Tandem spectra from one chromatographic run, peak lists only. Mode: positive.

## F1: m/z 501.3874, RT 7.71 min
moz:501.3889 | abundance:100
moz:499.3716 | abundance:3
moz:499.2932 | abundance:9
moz:498.2884 | abundance:22
moz:443.3486 | abundance:2
moz:443.2282 | abundance:1
moz:442.2270 | abundance:4
moz:424.2160 | abundance:1
moz:293.2156 | abundance:1
moz:95.0885 | abundance:1

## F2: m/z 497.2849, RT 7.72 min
moz:497.2854 | abundance:100
moz:442.2262 | abundance:3
moz:441.2191 | abundance:14
moz:423.2082 | abundance:2
moz:395.2142 | abundance:3
moz:367.2206 | abundance:3
moz:367.1445 | abundance:3
moz:303.1931 | abundance:1
moz:293.1446 | abundance:1
moz:133.0899 | abundance:2

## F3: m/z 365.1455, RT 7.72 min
moz:365.1461 | abundance:100
moz:337.2169 | abundance:5
moz:336.2062 | abundance:8
moz:335.2010 | abundance:16
moz:317.1912 | abundance:6
moz:301.1490 | abundance:3
moz:284.1397 | abundance:4
moz:243.1048 | abundance:5
moz:163.0831 | abundance:4
moz:116.9763 | abundance:3

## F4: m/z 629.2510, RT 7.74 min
moz:629.2525 | abundance:100
moz:507.2108 | abundance:10
moz:410.1410 | abundance:7
moz:409.1374 | abundance:24
moz:335.1986 | abundance:4
moz:262.1192 | abundance:3
moz:261.1174 | abundance:24
moz:177.1190 | abundance:4
moz:133.0901 | abundance:7
moz:89.0608 | abundance:4

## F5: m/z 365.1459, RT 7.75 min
moz:365.1470 | abundance:100
moz:363.2428 | abundance:4
moz:336.2038 | abundance:5
moz:335.2018 | abundance:18
moz:317.1934 | abundance:13
moz:243.1083 | abundance:8
moz:149.0252 | abundance:4

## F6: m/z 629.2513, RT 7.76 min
moz:629.2511 | abundance:100
moz:507.2124 | abundance:13
moz:410.1414 | abundance:7
moz:409.1373 | abundance:30
moz:337.1147 | abundance:5
moz:335.1971 | abundance:4
moz:262.1206 | abundance:4
moz:261.1174 | abundance:32
moz:177.1185 | abundance:4
moz:133.0899 | abundance:8

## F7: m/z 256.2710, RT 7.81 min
moz:256.2717 | abundance:100
moz:130.1261 | abundance:5
moz:116.1100 | abundance:6
moz:105.0362 | abundance:4
moz:102.0942 | abundance:16
moz:88.0767 | abundance:7

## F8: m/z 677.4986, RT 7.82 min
moz:677.4977 | abundance:100
moz:631.4040 | abundance:2
moz:366.1484 | abundance:8
moz:365.1456 | abundance:41
moz:338.1162 | abundance:3
moz:337.1148 | abundance:20
moz:184.0785 | abundance:4

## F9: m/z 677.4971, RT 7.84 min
moz:677.4970 | abundance:100
moz:366.1483 | abundance:10
moz:365.1463 | abundance:55
moz:361.2429 | abundance:2
moz:350.7713 | abundance:4
moz:350.2685 | abundance:11
moz:338.1175 | abundance:5
moz:337.1134 | abundance:29
moz:231.1513 | abundance:5
moz:184.0793 | abundance:6

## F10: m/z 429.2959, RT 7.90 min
moz:427.3484 | abundance:84
moz:226.0861 | abundance:9
moz:225.0814 | abundance:100
moz:207.0705 | abundance:18
moz:197.0871 | abundance:45
moz:180.0780 | abundance:7
moz:179.0752 | abundance:59
moz:151.0797 | abundance:54
moz:125.0997 | abundance:22
moz:125.0631 | abundance:9

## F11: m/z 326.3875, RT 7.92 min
moz:326.3871 | abundance:100
moz:187.2319 | abundance:2
moz:186.2273 | abundance:19
moz:184.2093 | abundance:3
moz:149.1362 | abundance:1
moz:71.0877 | abundance:1

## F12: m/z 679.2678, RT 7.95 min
moz:677.4990 | abundance:41
moz:367.2027 | abundance:8
moz:366.1484 | abundance:21
moz:365.1461 | abundance:100
moz:338.1183 | abundance:10
moz:337.1131 | abundance:49
moz:184.0776 | abundance:6

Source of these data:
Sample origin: Homo sapiens
Instrument: maXis
Preparation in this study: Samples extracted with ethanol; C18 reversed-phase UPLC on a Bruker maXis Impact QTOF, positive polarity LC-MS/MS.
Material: feces
Clinical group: healthy late preterm infant
Method: C18 RP-UPLC maXis Impact positive mode
